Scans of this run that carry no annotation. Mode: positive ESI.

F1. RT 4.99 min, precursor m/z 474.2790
(474.2792 102) | (347.1372 34) | (346.1879 42) | (346.1337 65) | (183.0966 87) | (182.0949 999) | (180.1048 67) | (170.0956 82) | (168.1039 51) | (136.0886 162)

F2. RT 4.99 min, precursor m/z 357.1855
(357.1837 858) | (295.0785 333) | (192.0685 378) | (180.1027 248) | (166.0885 542) | (146.0613 999) | (128.0507 345) | (120.0836 932) | (103.0569 286) | (96.0458 680)

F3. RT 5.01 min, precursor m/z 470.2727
(470.2719 405) | (346.1888 227) | (346.1336 194) | (345.1866 999) | (344.1784 159) | (285.1634 92) | (180.1046 100) | (166.0882 198) | (156.0795 68) | (126.0939 65)

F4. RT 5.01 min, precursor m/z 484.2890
(484.2890 234) | (362.1924 54) | (361.1914 275) | (360.2036 184) | (359.2017 999) | (196.1120 195) | (180.1057 104) | (166.0860 55) | (156.0809 57) | (110.0724 58)

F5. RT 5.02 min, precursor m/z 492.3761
(476.3721 53) | (475.3681 340) | (474.3663 999) | (347.1638 29) | (299.2405 26) | (196.1100 32) | (180.1039 50) | (140.1093 31) | (128.0725 155) | (120.0841 28)

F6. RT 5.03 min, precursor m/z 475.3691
(347.1369 83) | (346.1316 81) | (331.1362 83) | (183.0977 92) | (182.0949 999) | (180.1074 225) | (170.0909 92) | (168.1023 197) | (166.0903 77) | (136.0894 121)

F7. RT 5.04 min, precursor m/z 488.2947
(488.2951 196) | (361.1926 24) | (197.1131 125) | (196.1112 999) | (184.1108 58) | (180.1040 39) | (179.1026 38) | (178.0999 254) | (168.1040 34) | (110.0730 72)

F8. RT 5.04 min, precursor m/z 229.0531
(229.0528 235) | (185.0612 276) | (184.0531 125) | (158.0705 164) | (157.0668 999) | (139.0562 189) | (131.0518 122) | (129.0709 179) | (128.0635 396) | (127.0558 79)

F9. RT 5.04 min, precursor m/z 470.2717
(470.2736 374) | (347.1704 138) | (346.1842 220) | (346.1355 560) | (345.1844 999) | (344.1758 269) | (328.1261 138) | (182.0946 165) | (180.1039 243) | (126.0927 135)

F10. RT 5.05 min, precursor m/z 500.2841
(500.2821 699) | (377.1435 235) | (375.1958 999) | (357.1859 296) | (343.1722 263) | (260.1306 235) | (258.1237 266) | (180.1049 300) | (133.0655 207) | (126.0941 326)

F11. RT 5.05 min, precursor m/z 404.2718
(404.2690 747) | (402.1867 399) | (289.1270 319) | (262.1613 502) | (220.1347 999) | (205.0963 370) | (181.1047 370) | (180.1049 917) | (162.0961 370) | (121.0839 323)

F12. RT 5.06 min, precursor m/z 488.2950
(488.2950 155) | (197.1139 107) | (196.1113 999) | (184.1109 73) | (180.1045 74) | (179.1023 30) | (178.1001 278) | (168.1045 26) | (110.0734 64)

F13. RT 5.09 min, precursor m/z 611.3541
(611.3519 72) | (594.3463 215) | (593.3426 573) | (470.2627 67) | (469.2603 318) | (468.2571 999) | (345.1817 113) | (344.1781 519) | (343.1707 225) | (301.1588 145)

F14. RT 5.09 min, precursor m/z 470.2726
(470.2716 437) | (347.1908 32) | (346.1886 249) | (345.1863 999) | (344.1784 70) | (303.1737 31) | (285.1621 66) | (180.1043 66) | (166.0885 111) | (126.0926 49)

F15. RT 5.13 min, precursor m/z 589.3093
(589.3105 511) | (422.2415 500) | (421.2402 999) | (420.2292 740) | (419.2255 744) | (406.2176 583) | (298.1710 330) | (297.1618 529) | (271.1464 647) | (180.1031 458)

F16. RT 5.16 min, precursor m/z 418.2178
(418.2174 101) | (416.3580 497) | (295.1465 243) | (294.1388 999) | (275.1413 63) | (249.1431 66) | (235.1263 76) | (234.1520 118) | (180.1029 76) | (176.1097 79)

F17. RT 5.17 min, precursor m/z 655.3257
(655.3242 999) | (637.3187 253) | (531.2409 262) | (530.2388 599) | (470.2707 222) | (469.2584 270) | (345.1817 693) | (344.1774 959) | (343.1679 684) | (180.1031 939)

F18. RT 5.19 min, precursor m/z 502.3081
(502.3016 97) | (500.2824 54) | (500.2127 53) | (375.1928 51) | (211.1304 93) | (210.1265 999) | (208.1074 49) | (192.1153 136) | (180.1046 185) | (126.0947 47)

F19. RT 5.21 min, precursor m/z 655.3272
(653.3817 638) | (652.3765 884) | (528.2948 722) | (527.2903 999) | (402.2046 720) | (344.1763 422) | (343.1672 428) | (305.1820 367) | (299.1767 384) | (180.1024 967)

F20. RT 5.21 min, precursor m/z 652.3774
(652.3741 967) | (528.2948 389) | (527.2948 999) | (447.1103 180) | (402.2059 528) | (344.1743 190) | (343.1684 351) | (299.1784 234) | (180.1040 335) | (166.0891 222)

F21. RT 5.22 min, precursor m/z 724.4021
(724.4013 999) | (601.3218 100) | (600.3213 296) | (599.3158 757) | (475.2318 80) | (474.2289 403) | (473.2187 35) | (309.1476 36) | (307.1319 49) | (180.1048 41)

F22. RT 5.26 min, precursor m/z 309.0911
(291.0786 68) | (281.0929 82) | (264.0883 190) | (263.0851 999) | (236.0760 59) | (235.0891 99) | (232.0659 60) | (207.0936 179) | (206.0864 209) | (205.0764 96)

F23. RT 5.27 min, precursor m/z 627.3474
(593.3406 512) | (502.2634 879) | (468.2493 656) | (467.2423 800) | (466.2395 642) | (377.1753 900) | (297.1179 975) | (180.1052 999) | (149.0607 959) | (123.0456 443)

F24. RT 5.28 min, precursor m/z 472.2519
(348.1675 34) | (347.1650 174) | (304.1784 39) | (303.1741 186) | (181.1069 120) | (180.1045 999) | (168.0670 81) | (124.0775 47)

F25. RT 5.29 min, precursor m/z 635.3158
(635.3145 376) | (512.2368 96) | (511.2336 226) | (510.2301 999) | (509.2321 65) | (345.1845 67) | (344.1750 262) | (344.1366 82) | (343.1342 410) | (180.1053 101)

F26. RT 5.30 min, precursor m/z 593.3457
(593.3466 395) | (471.2770 80) | (470.2742 504) | (469.2648 186) | (468.2580 203) | (346.1878 61) | (345.1855 437) | (344.1808 999) | (343.1725 500) | (285.1639 28)

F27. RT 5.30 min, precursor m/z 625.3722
(594.3480 291) | (593.3453 718) | (470.2636 65) | (469.2616 338) | (468.2588 999) | (345.1822 97) | (344.1791 442) | (343.1708 163) | (329.1550 69) | (301.1599 138)

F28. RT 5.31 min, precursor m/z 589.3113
(470.2726 28) | (469.2648 135) | (468.2578 186) | (466.2408 27) | (345.1839 39) | (344.1801 999) | (343.1716 530) | (285.1653 25) | (271.1494 25)

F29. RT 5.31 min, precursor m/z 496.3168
(475.3712 90) | (399.3513 349) | (398.3482 999) | (374.2216 128) | (373.2167 262) | (265.1252 86) | (202.0888 103) | (184.0753 498) | (166.0904 82) | (147.0797 108)

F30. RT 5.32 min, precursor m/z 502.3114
(502.3134 190) | (333.1846 69) | (211.1299 134) | (210.1263 999) | (198.1241 101) | (194.0851 80) | (192.1158 265) | (180.1053 92) | (126.0931 46) | (124.0886 51)

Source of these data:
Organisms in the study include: Homo sapiens, Rattus norvegicus
Instrument: maXis
Preparation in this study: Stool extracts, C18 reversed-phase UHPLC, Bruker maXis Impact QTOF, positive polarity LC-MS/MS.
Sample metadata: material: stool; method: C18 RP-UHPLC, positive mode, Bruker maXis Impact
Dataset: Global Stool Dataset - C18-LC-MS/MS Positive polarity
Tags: Stool
